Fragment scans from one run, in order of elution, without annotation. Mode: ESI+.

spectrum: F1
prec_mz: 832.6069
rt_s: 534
mz_values: [184.074, 830.545, 647.496, 829.538, 285.009, 830.499, 151.010, 672.380, 493.263, 337.150, 426.878, 650.501, 369.195, 146.981]
intensity_values: [999, 142, 107, 104, 92, 80, 79, 70, 69, 68, 64, 64, 62, 61]

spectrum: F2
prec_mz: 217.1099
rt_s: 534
mz_values: [173.988]
intensity_values: [999]

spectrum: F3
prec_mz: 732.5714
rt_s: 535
mz_values: [184.074, 732.561, 231.004, 589.533, 185.075, 729.603, 117.984, 285.162, 375.217, 687.462, 219.206, 645.425, 712.557, 433.364]
intensity_values: [999, 175, 47, 42, 38, 38, 37, 37, 36, 36, 35, 33, 33, 31]

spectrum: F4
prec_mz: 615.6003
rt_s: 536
mz_values: [329.105, 461.753, 238.011, 221.117, 577.485, 450.197, 187.142, 437.734, 483.348, 613.020, 613.436, 579.285, 100.060, 613.553]
intensity_values: [999, 902, 770, 760, 645, 610, 601, 522, 486, 407, 398, 389, 336, 327]

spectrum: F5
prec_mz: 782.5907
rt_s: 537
mz_values: [184.072, 185.081, 780.578, 559.539, 361.041, 726.958, 261.144, 118.085, 303.023, 223.096, 599.498, 298.087, 111.067, 202.100]
intensity_values: [999, 184, 175, 114, 109, 101, 100, 99, 92, 91, 91, 90, 89, 89]

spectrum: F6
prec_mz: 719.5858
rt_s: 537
mz_values: [184.072, 351.232, 717.561, 123.116, 193.092, 352.235, 353.123, 249.169, 370.346, 429.074, 716.532, 385.237, 347.209, 209.072]
intensity_values: [999, 449, 331, 249, 235, 235, 235, 224, 216, 192, 192, 186, 175, 167]

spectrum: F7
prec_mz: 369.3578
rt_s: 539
mz_values: [369.357, 81.070, 189.161, 326.880, 91.058, 245.232, 197.959, 213.071, 149.128, 177.088, 269.229, 312.213, 367.299, 227.177]
intensity_values: [999, 429, 426, 382, 364, 346, 299, 299, 285, 285, 285, 285, 281, 267]

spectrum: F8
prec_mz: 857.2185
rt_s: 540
mz_values: [855.201, 184.065, 356.062, 673.496, 269.008, 675.538, 357.061, 373.091, 157.038, 371.089, 305.984, 355.064, 299.051, 362.025]
intensity_values: [999, 94, 90, 76, 61, 53, 47, 46, 46, 46, 45, 45, 45, 45]

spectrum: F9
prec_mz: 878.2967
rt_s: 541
mz_values: [137.048, 305.984, 710.548, 759.505, 322.248, 206.077, 706.401, 174.161, 215.012, 371.096, 545.459, 861.565, 715.391, 492.318]
intensity_values: [999, 892, 859, 859, 827, 806, 795, 752, 752, 752, 699, 699, 655, 612]

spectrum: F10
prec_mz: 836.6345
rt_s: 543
mz_values: [184.073, 834.594, 833.590, 251.135, 283.260, 832.644, 524.667, 185.076, 774.515, 339.188, 347.012, 534.404, 683.334, 602.252]
intensity_values: [999, 446, 135, 67, 59, 58, 56, 55, 54, 53, 53, 52, 49, 47]

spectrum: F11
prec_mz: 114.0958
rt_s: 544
mz_values: [96.086]
intensity_values: [999]

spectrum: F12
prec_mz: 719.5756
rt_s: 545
mz_values: [719.576, 189.047, 331.167, 353.226, 384.741, 177.119, 385.239, 441.130, 215.184, 716.581, 235.245, 615.488, 351.234, 184.072]
intensity_values: [999, 302, 247, 240, 201, 196, 172, 141, 139, 132, 129, 129, 125, 120]

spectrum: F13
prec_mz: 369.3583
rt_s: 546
mz_values: [102.064, 125.088, 190.905, 177.162, 367.234]
intensity_values: [999, 936, 936, 834, 228]

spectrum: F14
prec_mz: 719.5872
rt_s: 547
mz_values: [307.151, 615.914, 352.250, 184.077, 717.582, 337.133, 351.235, 313.207, 190.904, 546.648, 549.168, 577.288, 251.130, 278.197]
intensity_values: [999, 907, 887, 826, 795, 785, 785, 775, 765, 754, 724, 714, 683, 673]

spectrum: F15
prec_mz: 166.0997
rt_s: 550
mz_values: [166.098, 148.088, 125.110]
intensity_values: [999, 300, 184]

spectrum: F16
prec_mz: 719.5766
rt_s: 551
mz_values: [719.577, 369.343, 396.120, 717.602, 175.141, 311.148, 95.071, 407.320, 203.049, 301.219, 147.114, 629.459, 184.089, 312.029]
intensity_values: [999, 300, 205, 173, 149, 149, 142, 140, 118, 118, 116, 116, 114, 111]

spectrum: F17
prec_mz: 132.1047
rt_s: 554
mz_values: [86.097, 132.103, 115.959, 102.954]
intensity_values: [999, 393, 110, 80]

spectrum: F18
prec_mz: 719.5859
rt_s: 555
mz_values: [369.344, 351.222, 717.543, 101.070, 307.120, 123.095, 436.973, 716.549, 255.110, 289.219, 184.077, 546.364, 386.355, 230.131]
intensity_values: [999, 879, 759, 686, 653, 606, 566, 486, 473, 466, 460, 453, 413, 400]

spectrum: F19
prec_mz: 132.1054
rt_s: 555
mz_values: [132.103, 86.099, 88.021, 114.959]
intensity_values: [999, 608, 172, 70]

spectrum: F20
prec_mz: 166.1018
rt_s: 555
mz_values: [166.104, 124.088, 150.066, 149.102, 125.095]
intensity_values: [999, 286, 263, 195, 149]

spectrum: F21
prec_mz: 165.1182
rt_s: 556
mz_values: [165.115, 107.086, 124.085]
intensity_values: [999, 170, 151]

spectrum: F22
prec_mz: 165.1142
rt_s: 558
mz_values: [165.114, 123.094, 107.083]
intensity_values: [999, 204, 131]

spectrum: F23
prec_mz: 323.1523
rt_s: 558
mz_values: [321.138, 209.150, 179.076, 321.177, 321.205, 150.137]
intensity_values: [999, 945, 912, 685, 587, 510]

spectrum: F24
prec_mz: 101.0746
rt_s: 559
mz_values: [101.072, 82.941]
intensity_values: [999, 162]

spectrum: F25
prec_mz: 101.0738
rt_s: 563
mz_values: [101.073, 101.114, 100.078]
intensity_values: [999, 124, 115]

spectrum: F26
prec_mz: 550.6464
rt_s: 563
mz_values: [299.066, 193.081, 298.342, 333.194, 371.105, 381.178, 321.243, 548.474, 504.044, 450.375, 548.398, 548.310, 390.307, 195.137]
intensity_values: [999, 947, 878, 712, 678, 678, 652, 626, 556, 539, 539, 513, 478, 469]

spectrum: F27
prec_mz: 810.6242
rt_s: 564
mz_values: [184.072, 808.566, 807.642, 807.587, 246.261, 807.144, 140.902, 257.153, 195.093, 643.633, 808.410, 369.337, 503.472, 461.251]
intensity_values: [999, 254, 140, 105, 102, 101, 100, 100, 91, 86, 86, 84, 77, 72]

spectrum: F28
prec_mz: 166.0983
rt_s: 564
mz_values: [166.100, 148.084]
intensity_values: [999, 417]

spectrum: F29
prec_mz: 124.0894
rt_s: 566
mz_values: [124.088, 123.093, 124.050, 123.960]
intensity_values: [999, 151, 33, 30]

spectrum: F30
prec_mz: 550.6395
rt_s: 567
mz_values: [305.150, 540.520, 95.087, 379.755, 505.892, 461.298, 300.351, 90.987, 323.153, 295.892, 298.358, 290.954, 543.933, 357.183]
intensity_values: [999, 956, 844, 844, 766, 749, 732, 663, 655, 646, 560, 551, 551, 500]

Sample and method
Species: Homo sapiens
Instrument: maXis
Preparation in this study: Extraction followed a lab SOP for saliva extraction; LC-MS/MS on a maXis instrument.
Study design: Cultures of human cells and their media were analysed by LC-MS on a maXis instrument.
Sample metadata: method: maXis; material: cell culture
Data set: Human cell cultures
